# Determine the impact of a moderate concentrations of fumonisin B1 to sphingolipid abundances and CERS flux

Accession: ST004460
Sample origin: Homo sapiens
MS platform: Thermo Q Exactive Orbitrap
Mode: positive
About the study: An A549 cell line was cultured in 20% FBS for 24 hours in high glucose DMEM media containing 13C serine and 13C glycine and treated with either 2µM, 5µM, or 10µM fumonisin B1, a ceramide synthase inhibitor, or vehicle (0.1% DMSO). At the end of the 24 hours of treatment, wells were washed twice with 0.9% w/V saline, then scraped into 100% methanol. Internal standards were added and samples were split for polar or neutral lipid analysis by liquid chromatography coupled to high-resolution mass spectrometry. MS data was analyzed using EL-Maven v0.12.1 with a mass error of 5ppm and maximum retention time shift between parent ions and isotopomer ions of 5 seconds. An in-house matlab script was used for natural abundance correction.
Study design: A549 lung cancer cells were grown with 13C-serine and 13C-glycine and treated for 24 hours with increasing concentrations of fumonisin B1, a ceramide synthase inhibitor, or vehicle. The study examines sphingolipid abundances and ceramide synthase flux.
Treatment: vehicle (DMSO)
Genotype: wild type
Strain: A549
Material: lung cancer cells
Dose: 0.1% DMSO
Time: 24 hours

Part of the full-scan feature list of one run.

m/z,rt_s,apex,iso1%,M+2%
800.655,782,1.7e6,56,16
626.636,782,1.4e6,-,-
1276.259,782,5.8e5,85,-
648.618,782,5.0e5,-,-
894.630,782,2.4e5,-,-
579.621,782,2.2e5,-,-
569.515,782,2.2e5,-,-
718.539,782,1.9e5,-,-
492.427,782,1.8e5,-,-
750.545,782,1.7e5,-,-
313.274,782,1.7e6,21,-
828.589,782,3.4e5,46,-
607.470,782,2.9e5,-,-
792.708,782,2.3e5,-,-
691.528,782,2.0e5,-,-
1404.175,782,1.7e5,128,-
1218.132,783,4.3e5,91,46
895.633,783,3.2e5,-,-
806.608,783,1.4e6,47,17
633.582,783,9.6e5,48,-
669.546,783,2.1e5,-,-
766.539,783,1.7e5,-,-
922.651,783,1.6e5,-,-
771.564,783,1.6e5,-,-
686.573,784,5.6e5,56,-
940.740,784,4.0e5,71,-
893.626,784,3.7e5,-,-
874.671,784,1.7e5,-,-
866.724,784,7.3e5,57,-
692.635,784,3.2e5,-,-
517.447,784,1.8e5,-,-
918.688,784,1.7e5,-,-
796.584,785,8.2e5,56,41
786.684,785,2.4e5,-,-
780.554,785,1.8e5,-,-
854.666,786,6.3e5,56,-
895.634,786,2.4e5,-,-
854.604,786,2.3e5,-,-
786.638,786,3.1e5,-,-
693.638,786,2.3e5,-,-
